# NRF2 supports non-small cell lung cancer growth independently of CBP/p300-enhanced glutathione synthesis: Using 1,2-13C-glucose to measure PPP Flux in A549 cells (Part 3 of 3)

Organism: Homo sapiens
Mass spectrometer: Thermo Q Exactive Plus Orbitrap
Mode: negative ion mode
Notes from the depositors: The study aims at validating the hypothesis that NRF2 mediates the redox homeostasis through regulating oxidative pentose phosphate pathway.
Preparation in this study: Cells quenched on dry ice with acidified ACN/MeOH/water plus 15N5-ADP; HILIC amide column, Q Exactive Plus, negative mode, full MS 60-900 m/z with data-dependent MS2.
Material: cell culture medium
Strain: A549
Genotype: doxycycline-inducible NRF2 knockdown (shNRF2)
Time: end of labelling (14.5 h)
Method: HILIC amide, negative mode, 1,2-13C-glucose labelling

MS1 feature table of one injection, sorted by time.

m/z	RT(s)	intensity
116.923	295	1.5e5
209.934	296	2.2e5
116.968	296	1.6e5
169.876	296	2.1e5
155.063	296	9.4e4
249.100	296	9.1e4
130.956	297	1.5e5
372.319	297	1.3e5
324.914	297	9.4e4
246.937	297	8.5e4
60.001	297	1.3e5
116.968	298	1.5e5
155.007	298	1.0e5
217.011	299	1.8e5
155.063	299	9.8e4
293.536	299	1.4e5
355.557	299	8.8e4
125.899	299	2.6e5
273.891	299	1.3e5
370.869	300	1.5e5
376.390	300	8.6e4
200.022	300	1.4e5
116.933	300	5.1e5
76.969	300	1.3e5
378.814	300	9.5e4
65.013	301	1.3e6
351.860	301	1.4e5
112.954	301	7.3e5
194.914	301	1.0e5
211.931	301	8.7e4
407.415	301	8.6e4
95.951	301	8.2e5
306.252	301	9.3e4
116.933	301	4.5e5
116.923	301	1.7e5
310.848	301	9.4e4
288.909	302	1.9e5
116.886	302	1.6e5
306.452	302	1.0e5
155.070	302	9.8e4
248.846	302	9.4e4
194.896	302	9.0e4
347.735	302	8.3e4
132.867	302	1.3e5
125.899	302	2.2e5
248.962	302	9.3e4
232.924	303	1.1e6
198.983	303	1.1e5
355.557	303	8.2e4
310.648	303	9.9e4
271.798	303	8.7e4
135.944	303	1.3e6
116.933	303	4.6e5
116.968	303	1.6e5
238.950	303	1.3e5
518.753	303	1.0e5
249.099	303	9.0e4
392.051	303	8.8e4
114.935	304	9.7e5
60.031	304	1.6e5
125.899	304	2.6e5
169.876	304	2.2e5
217.011	304	1.8e5
363.068	304	8.2e4
116.933	305	4.9e5
252.924	305	9.8e4
226.875	305	8.6e4
218.963	305	8.4e4
286.912	305	4.0e5
315.928	305	1.8e5
60.018	305	9.5e4
388.812	305	2.7e5
61.019	306	1.6e5
99.924	306	1.9e5
116.923	306	1.4e5
137.026	306	1.2e5
155.063	306	1.1e5
169.876	306	2.0e5
137.034	306	9.1e4
325.967	306	8.6e4
379.065	306	9.8e4
511.090	307	4.2e5
383.818	307	1.3e5
116.886	307	1.6e5
383.567	308	3.5e5
389.063	308	1.5e5
271.547	308	8.7e4
392.908	308	1.3e5
378.564	308	8.8e4
142.015	309	4.6e5
248.846	309	8.6e4
116.933	309	4.4e5
125.899	309	2.7e5
169.876	309	2.3e5
334.938	309	1.2e5
99.924	309	2.4e5
368.871	309	1.3e5
310.848	309	1.0e5
316.982	310	1.2e5
120.021	310	3.9e5
371.393	310	1.1e5
210.931	310	6.9e5
346.260	310	1.0e5
390.047	310	8.4e4
383.066	310	4.9e5
310.902	310	4.2e5
136.990	311	5.3e5
292.891	311	2.8e5
217.011	311	1.8e5
62.003	311	2.4e5
154.994	311	1.5e5
116.968	311	1.5e5
248.960	311	1.1e5
137.026	311	1.1e5
155.063	311	1.0e5
372.319	311	9.4e4
226.875	311	9.1e4
137.939	311	6.0e5
63.991	311	1.9e5
284.919	311	1.3e5
310.648	311	1.1e5
95.024	311	1.1e5
383.317	312	4.6e5
250.695	312	1.1e5
364.046	312	9.0e4
213.149	312	1.2e5
155.007	312	1.1e5
456.995	312	1.0e5
379.065	312	9.3e4
510.763	312	8.2e4
311.169	312	1.8e5
290.894	312	1.5e5
248.962	312	8.9e4
306.452	312	8.3e4
134.046	313	5.3e5
61.971	313	2.5e5
116.886	313	1.5e5
116.923	313	1.4e5
388.561	313	2.3e5
382.820	313	1.4e5
222.968	313	9.5e4
214.968	313	8.4e4
250.981	313	3.1e5
193.035	313	8.7e4
420.902	314	1.1e5
125.899	314	2.7e5
110.035	314	8.3e4
116.933	315	5.4e5
310.648	315	9.3e4
62.003	315	2.6e5
220.970	315	1.5e5
116.968	315	1.4e5
169.876	315	2.1e5
155.063	315	1.0e5
95.951	316	7.1e5
120.021	316	2.9e5
217.011	317	1.5e5
310.848	317	1.0e5
125.899	317	2.3e5
233.924	317	2.0e5
252.978	317	1.5e5
336.898	317	1.2e5
306.251	317	1.1e5
137.026	317	9.2e4
310.648	318	9.7e4
169.876	318	1.9e5
139.937	318	1.1e5
125.899	319	2.4e5
243.702	319	1.0e5
116.933	319	4.9e5
137.026	319	8.9e4
217.011	320	1.8e5
155.063	320	1.0e5
383.818	320	1.4e5
295.920	320	1.1e5
94.979	321	1.2e6
134.046	321	5.1e5
125.899	321	2.5e5
116.923	321	1.4e5
331.033	321	9.5e4
279.000	322	1.2e5
306.452	322	1.1e5
217.011	322	1.7e5
197.154	322	8.5e4
125.899	322	2.3e5
116.968	322	1.5e5
278.000	323	9.0e5
123.901	323	7.4e5
120.021	323	2.3e5
304.928	323	9.2e4
226.874	323	8.3e4
391.908	323	2.5e5
137.026	323	8.7e4
125.899	323	2.4e5
76.969	323	1.4e5
216.992	323	8.2e4
116.923	323	1.3e5
116.886	324	1.3e5
61.020	324	1.1e5
116.933	325	5.2e5
169.876	325	2.1e5
65.013	325	1.1e6
134.046	325	5.0e5
60.001	326	1.6e5
125.899	326	2.7e5
355.978	326	2.5e5
161.913	326	1.2e5
325.967	326	8.6e4
114.935	327	1.1e6
217.011	327	1.7e5
155.007	327	1.1e5
123.901	327	7.8e5
60.031	327	1.6e5
383.818	327	1.1e5
155.063	327	1.1e5
362.733	327	8.9e4
348.042	327	2.6e5
116.968	327	1.3e5
176.842	327	9.1e4
62.984	328	1.2e5
388.812	329	1.7e5
116.923	329	1.2e5
137.026	329	9.1e4
125.899	329	2.6e5
216.992	330	8.3e4
94.979	330	1.2e6
217.011	330	1.5e5
116.933	330	4.7e5
224.877	330	2.6e5
94.979	331	1.3e6
169.876	331	1.9e5
125.899	332	2.5e5
120.021	332	2.4e5
310.648	332	1.2e5
154.938	332	1.0e5
116.933	333	5.0e5
125.899	333	2.7e5
217.011	333	1.5e5
116.924	333	1.0e5
116.968	334	1.2e5
306.452	334	9.2e4
155.063	335	1.2e5
155.007	335	1.1e5
116.923	335	1.1e5
378.065	336	9.3e4
99.924	336	1.6e5
137.026	336	9.2e4
313.931	337	1.3e6
94.979	337	1.3e6
136.990	338	5.3e5
248.986	338	1.0e5
155.007	338	1.1e5
155.063	338	1.1e5
65.013	338	1.2e6
125.898	338	1.7e5
116.968	338	1.1e5
123.901	338	7.5e5
116.923	338	9.4e4
248.960	338	8.3e4
116.923	339	1.0e5
134.046	340	5.5e5
135.944	340	1.2e6
116.933	340	5.0e5
134.893	341	2.0e5
217.011	341	1.4e5
116.968	341	1.1e5
169.876	341	1.5e5
155.063	341	9.1e4
137.026	342	9.2e4
155.007	342	1.0e5
169.876	342	2.0e5
120.021	343	1.4e5
116.933	343	4.3e5
125.899	343	2.8e5
116.886	343	9.8e4
217.011	344	1.5e5
116.969	344	9.0e4
135.944	345	1.0e6
116.933	345	4.5e5
125.899	345	2.9e5
78.958	345	2.8e5
354.086	345	1.1e5
116.933	347	4.7e5
123.901	347	7.7e5
327.086	347	1.3e5
169.876	347	1.6e5
155.063	348	1.0e5
60.031	349	1.5e5
328.070	349	1.3e5
116.933	349	4.7e5
125.899	349	3.1e5
217.011	350	1.6e5
369.097	350	1.4e5
169.876	350	1.4e5
125.899	351	2.8e5
169.876	352	1.7e5
94.979	352	1.2e6
154.940	353	8.8e4
62.003	353	1.8e5
135.944	354	6.2e5
398.123	354	4.2e5
425.123	354	3.1e5
125.899	354	2.9e5
469.160	354	1.2e5
155.063	354	1.1e5
207.032	354	8.6e4
173.103	354	2.7e5
123.901	355	8.6e5
169.876	355	1.7e5
155.008	355	9.2e4
327.003	356	1.2e5
94.979	356	1.2e6
147.011	356	5.0e5
186.076	356	1.9e5
226.985	356	8.4e4
154.994	356	1.4e5
60.031	357	1.5e5
155.063	357	9.8e4
155.008	357	9.5e4
125.899	357	3.3e5
217.011	357	1.3e5
217.011	358	1.2e5
135.944	358	7.1e5
169.876	358	1.6e5
94.979	359	1.2e6
169.876	359	1.7e5
154.938	359	1.0e5
217.011	361	1.3e5
94.979	361	1.3e6
282.795	361	1.4e5
135.944	361	1.1e6
511.425	362	1.1e5
137.026	362	1.0e5
155.064	362	9.2e4
154.994	362	1.4e5
116.933	364	4.5e5
116.923	364	1.0e5
383.567	365	9.5e4
155.063	365	9.9e4
365.054	365	3.9e5
217.011	365	1.5e5
384.724	365	1.1e5
377.396	366	2.8e5
282.544	366	1.7e5
76.969	366	1.3e5
155.007	366	1.2e5
112.954	366	3.2e5
120.019	366	9.6e4
154.938	366	1.1e5
137.026	366	1.0e5
383.066	367	2.0e5
328.046	367	1.2e5
136.990	367	5.2e5
95.951	367	3.2e5
388.812	367	1.0e5
126.055	368	8.3e4
116.968	368	1.2e5
155.063	368	1.1e5
324.914	368	1.0e5
146.907	368	8.7e4
217.011	368	1.5e5
125.899	369	2.4e5
383.317	369	1.9e5
164.512	369	9.0e4
116.924	369	1.2e5
114.935	370	9.9e5
164.011	370	3.6e5
288.040	370	1.1e5
226.875	370	8.8e4
116.923	370	1.0e5
116.886	370	1.2e5
377.062	371	3.7e5
384.389	371	1.4e5
60.019	371	2.3e5
243.368	371	1.0e5
155.063	371	9.4e4
62.003	372	2.4e5
60.031	372	1.5e5
116.968	372	1.1e5
116.933	372	4.8e5
217.011	372	1.5e5
125.899	372	2.4e5
155.007	372	1.1e5
61.971	373	2.3e5
61.985	373	2.1e5
116.923	373	1.1e5
120.020	374	1.2e5
120.021	375	1.5e5
137.939	375	7.8e5
123.901	375	6.2e5
116.933	375	4.8e5
125.899	375	2.1e5
155.007	375	1.2e5
116.968	375	1.1e5
99.924	375	1.7e5
76.969	375	1.5e5
118.926	376	4.4e5
288.040	376	8.4e4
154.940	376	1.1e5
60.019	376	2.0e5
